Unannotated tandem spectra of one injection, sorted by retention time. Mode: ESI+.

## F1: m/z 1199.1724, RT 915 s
86.097,103 / 120.081,117 / 357.212,121 / 513.315,140 / 1155.468,57 /
1189.503,65 / 1189.840,56 / 1192.830,84 / 1193.147,53 / 1193.498,78 /
1193.828,69 / 1194.142,55 / 1194.180,54 / 1199.169,999

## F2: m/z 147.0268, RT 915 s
60.987,187 / 62.929,229 / 62.982,185 / 64.927,255 / 64.978,129 /
78.997,222 / 80.993,373 / 82.988,204 / 90.989,103 / 97.008,112 /
99.003,265 / 100.999,331 / 106.005,307 / 124.015,999

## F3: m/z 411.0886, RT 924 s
411.093,999

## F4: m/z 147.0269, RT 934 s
60.986,197 / 62.929,221 / 62.982,172 / 64.927,170 / 64.978,122 /
78.997,131 / 80.993,265 / 82.989,140 / 99.004,296 / 100.999,251 /
106.004,277 / 121.967,116 / 123.964,98 / 124.015,999

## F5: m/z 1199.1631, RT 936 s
86.096,90 / 120.080,59 / 357.212,95 / 513.315,148 / 514.318,47 /
1189.846,64 / 1193.168,87 / 1193.506,59 / 1193.834,55 / 1199.171,999

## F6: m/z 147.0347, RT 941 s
60.986,183 / 62.929,286 / 62.982,153 / 64.927,268 / 64.978,108 /
78.997,148 / 80.993,288 / 82.989,169 / 99.004,213 / 100.999,180 /
106.004,301 / 121.966,164 / 124.015,999 / 142.026,140

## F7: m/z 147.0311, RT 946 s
60.986,180 / 62.929,264 / 64.927,249 / 64.978,145 / 78.997,169 /
80.993,217 / 82.988,139 / 99.003,220 / 100.999,221 / 106.004,284 /
121.967,133 / 123.965,113 / 124.015,999 / 142.026,114

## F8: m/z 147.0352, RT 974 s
60.986,135 / 62.929,280 / 64.927,207 / 78.997,152 / 80.993,279 /
82.988,185 / 90.988,120 / 99.004,260 / 101.000,272 / 106.005,304 /
121.967,165 / 123.965,129 / 124.015,999 / 142.026,118

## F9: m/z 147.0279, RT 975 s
60.986,198 / 62.929,266 / 62.982,129 / 64.928,229 / 64.978,124 /
78.997,138 / 80.993,333 / 97.007,119 / 99.004,174 / 101.000,198 /
106.005,349 / 121.966,187 / 123.965,122 / 124.015,999

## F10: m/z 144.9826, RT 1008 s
60.986,212 / 62.929,490 / 62.982,109 / 64.927,296 / 64.978,140 /
78.997,141 / 80.993,272 / 82.989,125 / 99.004,167 / 100.999,222 /
106.004,268 / 121.966,325 / 123.964,134 / 124.015,999

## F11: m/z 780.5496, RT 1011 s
184.073,999 / 185.077,48 / 780.551,248

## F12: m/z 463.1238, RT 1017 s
73.047,544 / 149.045,214 / 167.056,165 / 207.032,407 / 223.064,999 /
224.065,201 / 225.043,902 / 226.045,172 / 281.052,505 / 297.081,257 /
299.062,947 / 300.063,179 / 355.071,242 / 371.102,165

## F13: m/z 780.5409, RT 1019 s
184.073,999 / 185.077,69

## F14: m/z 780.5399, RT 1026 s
86.097,30 / 184.074,999 / 185.077,41

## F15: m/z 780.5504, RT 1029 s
184.074,999 / 185.077,40 / 780.554,300

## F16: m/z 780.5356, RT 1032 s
146.983,25 / 184.074,999 / 185.077,61 / 778.544,26

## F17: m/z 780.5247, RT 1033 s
184.074,999 / 185.078,48

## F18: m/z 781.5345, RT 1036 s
86.096,30 / 184.073,999 / 185.078,42

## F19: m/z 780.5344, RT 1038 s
86.097,39 / 184.074,999 / 185.077,58

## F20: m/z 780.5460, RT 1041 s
86.097,25 / 184.074,999 / 185.077,44 / 780.553,282

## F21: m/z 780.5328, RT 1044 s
86.096,25 / 184.073,999 / 185.076,57

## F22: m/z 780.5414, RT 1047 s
86.096,32 / 184.074,999 / 185.077,50

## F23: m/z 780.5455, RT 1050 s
86.096,35 / 125.000,22 / 184.073,999 / 185.077,66 / 780.552,393

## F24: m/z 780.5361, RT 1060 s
86.097,30 / 184.073,999 / 185.077,58

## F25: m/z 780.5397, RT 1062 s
86.096,33 / 184.073,999 / 185.077,52

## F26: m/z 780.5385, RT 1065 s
86.097,24 / 184.074,999 / 185.077,57

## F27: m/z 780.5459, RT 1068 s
86.096,30 / 184.074,999 / 185.077,45 / 780.554,339

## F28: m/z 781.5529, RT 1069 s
86.096,25 / 184.074,999 / 185.077,65 / 781.556,153

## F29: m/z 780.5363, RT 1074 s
86.097,24 / 184.074,999 / 185.077,58

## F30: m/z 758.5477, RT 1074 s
184.073,999 / 185.077,53 / 756.553,174

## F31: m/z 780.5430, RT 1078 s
86.097,23 / 184.073,999 / 185.077,60 / 780.553,431

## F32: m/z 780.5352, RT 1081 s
184.074,999 / 185.077,58

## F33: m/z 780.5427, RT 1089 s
86.096,28 / 184.073,999 / 185.077,52 / 780.554,397

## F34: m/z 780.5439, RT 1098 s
86.096,27 / 184.073,999 / 185.076,61 / 780.552,344

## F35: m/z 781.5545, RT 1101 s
86.097,24 / 125.000,26 / 184.074,999 / 185.076,59 / 781.553,175

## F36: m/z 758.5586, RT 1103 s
184.074,999 / 185.076,44 / 756.470,55 / 756.552,213

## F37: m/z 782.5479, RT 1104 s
86.097,28 / 184.074,999 / 185.077,68 / 780.554,304

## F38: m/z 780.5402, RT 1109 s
86.097,24 / 125.000,20 / 184.074,999 / 185.077,52

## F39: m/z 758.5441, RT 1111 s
184.074,999 / 185.077,53 / 756.556,176

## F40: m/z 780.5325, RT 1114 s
184.073,999 / 185.076,50

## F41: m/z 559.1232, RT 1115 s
73.047,891 / 223.064,772 / 224.065,370 / 225.061,662 / 301.062,360 /
357.067,396 / 371.103,332 / 372.101,411 / 373.100,999 / 374.098,723

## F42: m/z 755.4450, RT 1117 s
184.073,999 / 185.077,52 / 753.438,58

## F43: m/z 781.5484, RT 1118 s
86.097,24 / 184.074,999 / 185.077,45 / 781.557,165

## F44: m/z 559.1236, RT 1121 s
73.047,51 / 223.065,29 / 225.062,29 / 373.101,50 / 374.099,39 /
559.132,999

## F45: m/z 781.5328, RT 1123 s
86.096,35 / 184.074,999 / 185.077,50

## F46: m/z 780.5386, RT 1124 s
86.097,34 / 184.074,999 / 185.077,52

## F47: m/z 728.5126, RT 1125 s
81.069,53 / 93.069,80 / 95.086,84 / 121.101,58 / 134.982,139 /
169.026,61 / 263.236,79 / 337.273,56 / 597.487,422 / 598.492,215 /
599.503,999 / 600.506,427 / 601.507,92

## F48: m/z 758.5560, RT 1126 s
184.074,999 / 185.076,47 / 756.468,45 / 756.554,191

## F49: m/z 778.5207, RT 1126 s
86.096,21 / 184.073,999 / 185.077,37

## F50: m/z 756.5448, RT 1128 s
184.074,999 / 185.077,47 / 756.552,213

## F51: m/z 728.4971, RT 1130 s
67.054,70 / 81.070,73 / 95.086,89 / 123.117,51 / 134.983,105 /
184.075,52 / 263.238,55 / 597.487,386 / 598.490,158 / 599.502,999 /
600.507,379 / 601.515,148 / 619.468,50

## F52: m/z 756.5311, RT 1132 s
184.074,999

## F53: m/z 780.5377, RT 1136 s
86.096,24 / 184.074,999 / 185.077,62

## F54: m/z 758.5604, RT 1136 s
184.073,999 / 185.077,95 / 756.457,46 / 756.554,151

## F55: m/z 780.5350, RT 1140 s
86.097,25 / 184.073,999 / 185.076,58

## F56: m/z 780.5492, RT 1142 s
86.096,25 / 184.074,999 / 185.077,51 / 780.552,279

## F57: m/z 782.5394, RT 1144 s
86.096,30 / 184.073,999 / 185.078,54 / 780.553,312

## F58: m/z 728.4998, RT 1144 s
67.054,57 / 81.070,87 / 95.086,84 / 109.101,50 / 123.117,57 /
134.981,120 / 169.027,49 / 263.237,56 / 337.275,61 / 597.488,496 /
598.491,175 / 599.503,999 / 600.507,474 / 601.509,153

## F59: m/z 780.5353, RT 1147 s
86.096,25 / 184.073,999 / 185.077,57

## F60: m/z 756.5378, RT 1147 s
184.073,999 / 185.076,39

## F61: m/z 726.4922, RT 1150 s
81.070,65 / 93.070,62 / 95.086,119 / 121.101,72 / 161.132,50 /
263.238,95 / 337.273,89 / 595.473,96 / 597.488,504 / 598.490,187 /
599.503,999 / 600.507,366 / 601.513,71

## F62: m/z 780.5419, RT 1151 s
86.097,27 / 184.073,999 / 185.077,50 / 780.552,329

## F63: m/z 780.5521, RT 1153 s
86.097,28 / 184.074,999 / 185.077,50 / 780.552,300

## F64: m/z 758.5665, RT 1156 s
86.097,46 / 184.074,999 / 185.076,53 / 756.464,35 / 756.556,164 /
758.567,171

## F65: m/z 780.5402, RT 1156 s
86.097,23 / 184.074,999 / 185.077,44

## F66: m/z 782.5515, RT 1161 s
86.096,32 / 184.074,999 / 185.077,52 / 780.551,306

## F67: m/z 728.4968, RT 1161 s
67.054,52 / 81.070,71 / 95.086,82 / 123.117,52 / 134.983,77 /
169.026,48 / 175.148,45 / 263.238,84 / 337.273,73 / 597.489,425 /
598.491,199 / 599.503,999 / 600.506,405 / 601.519,85

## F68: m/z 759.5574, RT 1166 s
184.074,999 / 185.077,54 / 756.556,83 / 757.559,105

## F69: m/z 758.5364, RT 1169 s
184.073,999 / 185.076,68 / 756.461,64 / 756.551,212

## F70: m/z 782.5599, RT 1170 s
86.096,29 / 125.000,23 / 184.074,999 / 185.077,50 / 780.555,239 /
782.569,108

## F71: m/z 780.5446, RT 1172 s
86.097,29 / 184.073,999 / 185.078,61 / 780.554,312

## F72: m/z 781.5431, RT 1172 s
86.097,35 / 125.000,21 / 184.074,999 / 185.077,45

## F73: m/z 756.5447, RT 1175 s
184.074,999 / 185.077,53 / 756.553,211

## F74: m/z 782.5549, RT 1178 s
86.096,27 / 184.074,999 / 185.076,60 / 780.553,248

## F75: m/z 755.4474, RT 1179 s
86.097,39 / 184.074,999 / 185.079,40 / 753.441,70

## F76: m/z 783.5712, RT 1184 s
86.097,27 / 124.999,23 / 184.073,999 / 185.077,64 / 780.552,112 /
781.556,131 / 783.571,71

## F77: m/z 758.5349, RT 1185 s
184.074,999 / 185.076,45 / 755.457,34 / 756.461,33 / 756.552,139

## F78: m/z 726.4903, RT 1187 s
67.054,57 / 81.070,106 / 95.086,120 / 109.102,69 / 123.118,47 /
135.117,63 / 169.026,75 / 263.237,58 / 337.273,93 / 597.489,685 /
598.492,295 / 599.504,999 / 600.507,394 / 601.517,67

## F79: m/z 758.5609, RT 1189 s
184.073,999 / 185.076,60 / 756.457,35 / 756.553,174 / 758.567,249

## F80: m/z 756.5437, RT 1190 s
184.073,999 / 185.077,35 / 756.554,192

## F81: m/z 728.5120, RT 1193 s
67.054,61 / 81.070,97 / 95.086,141 / 109.101,68 / 121.101,57 /
123.118,54 / 134.982,139 / 169.026,100 / 597.487,751 / 598.491,333 /
599.504,999 / 600.507,333 / 601.511,136 / 619.473,73

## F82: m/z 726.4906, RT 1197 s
67.054,74 / 81.070,111 / 95.085,74 / 109.101,63 / 121.102,61 /
123.117,56 / 169.026,92 / 263.236,56 / 337.274,54 / 597.488,999 /
598.492,374 / 599.503,860 / 600.505,310 / 601.512,50

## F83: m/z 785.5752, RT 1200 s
86.096,35 / 184.073,999 / 185.077,109 / 327.289,32 / 337.271,27 /
782.567,186 / 783.571,181 / 785.586,64

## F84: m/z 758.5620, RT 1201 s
86.096,33 / 184.073,999 / 185.077,90 / 755.457,48 / 756.461,59 /
756.552,148 / 758.572,261

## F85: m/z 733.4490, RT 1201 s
95.086,56 / 134.982,691 / 453.239,59 / 597.487,102 / 599.504,115 /
600.507,64 / 601.512,157 / 602.515,83 / 619.469,187 / 620.473,53 /
621.487,127 / 622.489,97 / 731.461,999

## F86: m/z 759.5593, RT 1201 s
184.073,999 / 185.076,76 / 575.501,59 / 756.551,71 / 757.555,112

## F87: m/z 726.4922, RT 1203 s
67.054,58 / 81.070,78 / 93.070,41 / 95.086,93 / 109.101,58 /
121.101,42 / 123.117,47 / 169.025,56 / 263.237,59 / 597.488,999 /
598.492,447 / 599.503,807 / 600.506,286 / 601.512,48

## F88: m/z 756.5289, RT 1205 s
184.073,999 / 185.076,63 / 753.444,45 / 754.446,102

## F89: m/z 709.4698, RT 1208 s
67.054,98 / 81.070,188 / 93.070,92 / 95.086,202 / 109.101,133 /
121.101,103 / 134.982,201 / 337.274,113 / 597.488,999 / 598.491,400 /
599.501,677 / 600.506,180 / 707.460,242 / 709.477,245

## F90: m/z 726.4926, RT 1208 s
67.054,50 / 81.070,70 / 93.070,60 / 95.086,89 / 109.102,54 /
121.101,68 / 123.117,53 / 169.026,47 / 263.236,63 / 337.274,54 /
597.488,999 / 598.491,527 / 599.501,731 / 600.506,271

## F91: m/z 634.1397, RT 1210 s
73.046,823 / 91.057,312 / 223.064,389 / 225.061,574 / 357.068,602 /
358.067,637 / 371.101,346 / 372.104,622 / 373.099,999 / 374.100,941 /
375.098,750 / 447.118,391 / 448.121,365 / 449.113,382

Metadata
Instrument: impact II
Run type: blank
Method: reversed-phase, positive mode
Title: MetaboLights MTBLS1572 - GNPS Comparison of Full-Scan, Data-Dependent, and Data-Independent Acquisition Modes in Liquid Chromatography-Mass Spectrometry Based Untargeted Metabolomics.
MassIVE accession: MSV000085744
